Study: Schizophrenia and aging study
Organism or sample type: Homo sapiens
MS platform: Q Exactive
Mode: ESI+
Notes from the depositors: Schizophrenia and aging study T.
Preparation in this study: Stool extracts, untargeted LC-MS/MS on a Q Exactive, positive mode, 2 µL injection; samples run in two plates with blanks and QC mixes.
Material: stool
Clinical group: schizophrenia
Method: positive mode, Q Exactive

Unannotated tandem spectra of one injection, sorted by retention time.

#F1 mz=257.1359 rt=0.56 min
peak, Ion m/z, Int.
1, 70.0654, 11
2, 86.0965, 18
3, 140.0709, 8
4, 152.0705, 7
5, 168.1382, 20
6, 195.0298, 7
7, 212.1284, 16
8, 227.0549, 15
9, 240.1597, 7
10, 257.1360, 100

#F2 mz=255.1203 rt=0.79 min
peak, Ion m/z, Int.
1, 84.9597, 9
2, 87.0441, 8
3, 89.0596, 9
4, 90.9789, 7
5, 184.9307, 7
6, 210.1119, 9
7, 213.9226, 13
8, 232.9232, 9
9, 250.9346, 10
10, 255.1202, 100

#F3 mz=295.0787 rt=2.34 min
peak, Ion m/z, Int.
1, 71.0495, 5
2, 80.9479, 7
3, 86.0964, 12
4, 90.9767, 7
5, 103.0391, 5
6, 109.0650, 8
7, 135.0808, 5
8, 232.9255, 7
9, 277.9860, 5
10, 295.0788, 100

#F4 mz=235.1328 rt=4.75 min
peak, Ion m/z, Int.
1, 86.0965, 9
2, 90.9767, 11
3, 109.1013, 6
4, 126.1279, 12
5, 161.0599, 6
6, 172.9776, 9
7, 179.0706, 7
8, 189.1272, 7
9, 217.1225, 7
10, 235.1328, 100

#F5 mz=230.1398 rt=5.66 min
peak, Ion m/z, Int.
1, 81.0699, 5
2, 107.0856, 4
3, 111.0804, 5
4, 148.0872, 8
5, 149.1328, 4
6, 177.1270, 5
7, 189.1139, 7
8, 195.1384, 6
9, 212.1647, 7
10, 230.1399, 100

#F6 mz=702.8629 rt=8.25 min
peak, Ion m/z, Int.
1, 90.9766, 59
2, 158.9640, 69
3, 226.9514, 100
4, 227.9549, 5
5, 362.9259, 10

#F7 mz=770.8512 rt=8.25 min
peak, Ion m/z, Int.
1, 90.9766, 59
2, 158.9640, 61
3, 226.9514, 100
4, 362.9263, 13

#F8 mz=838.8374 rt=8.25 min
peak, Ion m/z, Int.
1, 90.9766, 38
2, 158.9640, 56
3, 226.9513, 100
4, 362.9261, 14
5, 430.9138, 8

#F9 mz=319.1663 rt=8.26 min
peak, Ion m/z, Int.
1, 90.9766, 5
2, 182.8945, 7
3, 184.8892, 100
4, 252.8762, 11
5, 319.1665, 86

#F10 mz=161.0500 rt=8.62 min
peak, Ion m/z, Int.
1, 84.9597, 26
2, 113.9637, 28
3, 120.0238, 19
4, 128.9509, 32
5, 131.9746, 23
6, 132.9701, 22
7, 138.0344, 100
8, 139.9824, 41
9, 140.0301, 27
10, 161.0502, 19
